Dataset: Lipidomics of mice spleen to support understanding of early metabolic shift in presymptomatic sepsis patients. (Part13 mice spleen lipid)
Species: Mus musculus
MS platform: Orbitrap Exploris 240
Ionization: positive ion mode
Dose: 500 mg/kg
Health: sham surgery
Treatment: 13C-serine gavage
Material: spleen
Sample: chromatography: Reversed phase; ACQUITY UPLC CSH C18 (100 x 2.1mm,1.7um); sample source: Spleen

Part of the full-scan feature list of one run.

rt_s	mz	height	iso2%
190	429.279	3.2e5	-
190	792.513	2.8e5	-
190	331.248	2.5e5	-
190	707.602	2.1e5	-
190	350.254	1.7e5	-
191	527.220	2.9e5	-
191	512.260	2.3e5	-
191	501.227	1.9e5	-
191	610.489	1.8e5	-
191	465.250	1.7e5	-
191	1006.720	1.6e5	-
192	770.668	1.6e6	13
192	784.686	5.6e5	-
192	336.326	2.9e5	-
192	571.429	2.8e5	-
192	570.458	2.3e5	-
192	210.110	1.7e5	-
192	595.207	1.6e5	-
192	772.464	4.9e5	-
192	769.672	4.5e5	-
192	797.703	4.4e5	-
192	716.400	3.6e5	19
192	642.175	3.2e5	-
192	424.363	2.3e5	-
192	512.415	2.1e5	-
192	597.117	2.1e5	-
192	579.105	1.8e5	-
192	710.394	1.7e5	-
193	593.158	8.0e5	-
193	556.442	2.1e5	-
193	452.395	2.0e5	-
194	550.235	1.9e6	35
194	429.089	1.7e6	21
194	505.177	9.5e5	29
194	449.115	7.6e5	-
194	403.278	7.5e5	-
194	635.129	4.9e5	50
194	564.251	4.9e5	31
194	482.405	3.1e5	-
194	379.282	3.0e5	-
194	543.133	2.7e5	-
194	359.029	2.3e5	-
194	600.468	1.8e5	-
194	658.202	6.5e5	54
194	632.170	4.3e5	-
194	672.219	3.9e5	39
194	686.235	3.3e5	45
194	549.416	3.1e5	-
194	651.102	2.1e5	-
195	391.284	5.4e5	-
195	631.173	5.1e5	-
195	413.266	4.4e5	-
195	464.374	4.1e5	-
195	526.431	2.7e5	-
195	538.149	2.6e5	-
195	595.134	2.0e5	-
195	436.342	2.0e5	-
195	496.421	1.9e5	-
195	566.462	1.8e5	-
195	539.148	1.7e5	-
196	447.099	1.1e6	23
196	582.207	9.9e5	37
196	559.132	8.5e5	35
196	575.105	7.6e5	45
196	596.223	5.2e5	41
196	537.148	4.4e5	-
196	415.037	3.6e5	24
196	389.397	3.3e5	-
196	283.175	2.1e5	-
196	976.533	2.1e5	-
196	701.193	1.7e5	-
196	528.410	1.6e5	-
196	503.107	1.1e6	31
196	438.379	2.6e5	-
196	527.403	2.3e5	-
196	614.484	2.2e5	-
197	524.129	1.4e6	33
197	507.103	1.0e6	31
197	568.192	8.4e5	29
197	778.211	7.1e5	48
197	505.086	2.5e5	-
197	649.124	1.8e5	-
197	440.358	1.8e5	-
198	656.226	6.7e5	40
198	521.117	4.5e5	31
198	764.159	1.9e5	42
198	632.194	1.8e5	-
198	689.161	1.7e5	-
198	690.161	1.6e5	-
199	505.390	1.7e5	-
200	763.606	8.7e5	13
200	241.180	6.7e5	-
200	388.342	5.0e5	-
200	402.358	2.0e5	-
200	414.358	1.7e5	-
200	602.431	2.5e5	-
201	593.158	5.7e5	35
201	429.294	2.6e5	-
202	588.447	3.0e5	-
202	593.403	2.0e5	-
203	214.918	1.9e5	-
204	778.211	3.5e5	47
204	452.446	6.9e5	-
205	340.285	3.0e5	-
205	707.593	1.6e5	-
206	355.070	8.6e5	16
206	360.363	4.7e5	-
206	679.562	1.9e5	-
206	482.173	1.7e5	-
206	297.082	1.4e6	-
206	299.062	6.2e5	9
206	759.566	3.4e5	-
206	461.151	3.3e5	27
206	298.082	2.7e5	-
206	506.209	2.7e5	28
206	499.107	2.2e5	-
206	281.051	2.2e5	-
206	633.149	1.9e5	-
206	299.078	1.8e5	-
206	540.447	1.7e5	-
207	656.226	1.1e6	-
207	521.118	7.1e5	28
207	593.158	7.0e5	-
207	431.068	5.8e5	20
207	670.242	3.7e5	-
207	684.258	2.6e5	-
207	611.168	2.5e5	-
207	429.089	2.4e5	-
207	649.124	2.2e5	-
207	650.125	1.7e5	-
208	658.204	1.9e6	44
208	538.145	1.9e6	33
208	595.135	1.0e6	40
208	635.128	8.4e5	43
208	672.219	8.2e5	-
208	651.102	7.1e5	47
208	673.221	6.1e5	24
208	687.237	2.2e5	-
208	523.095	2.1e5	34
208	612.167	1.8e5	-
208	875.294	1.8e5	-
208	756.505	2.8e5	-
208	686.234	2.4e5	-
209	812.568	3.4e5	-
211	512.467	6.5e5	7
211	558.405	2.7e5	-
212	690.140	2.3e5	47
214	473.318	1.2e6	-
214	584.452	8.7e5	15
214	518.376	4.7e5	-
214	532.392	2.4e5	-
214	566.176	2.1e6	27
214	368.425	1.4e6	4
214	223.064	5.4e5	-
214	580.192	5.3e5	26
214	297.082	4.8e5	-
214	281.052	2.5e5	-
214	282.905	2.3e5	-
214	300.061	1.9e5	-
214	504.108	1.8e5	-
215	299.062	9.2e5	-
215	559.074	3.8e5	45
215	503.107	2.8e5	-
215	225.043	1.6e5	-
215	688.198	2.2e5	47
217	355.070	4.2e5	-
217	478.178	4.2e5	29
218	688.162	2.8e5	44
219	694.417	4.1e5	-
219	621.327	2.3e5	-
220	489.313	3.5e5	-
220	534.371	1.8e5	-
220	562.402	7.7e5	7
220	432.280	1.7e5	-
221	403.240	2.8e5	-
221	517.356	1.7e5	-
222	481.284	1.3e6	-
222	560.423	8.0e5	-
222	497.258	7.8e5	-
222	546.407	6.4e5	-
222	810.528	1.7e5	-
222	502.344	3.2e5	-
224	225.043	1.8e6	-
224	285.010	1.6e6	-
224	227.449	1.6e6	-
224	746.223	1.1e6	-
225	743.239	2.1e6	-
225	519.139	1.8e6	-
225	227.022	1.5e6	-
225	224.063	1.1e6	-
226	728.136	1.8e6	-
227	633.150	1.5e6	-
227	521.118	1.3e6	-
228	656.226	1.8e6	-
228	670.241	6.9e5	-
229	499.333	7.4e5	-
229	740.222	2.8e5	-
229	701.526	2.3e5	-
229	544.391	2.9e5	-
231	572.422	2.0e6	10
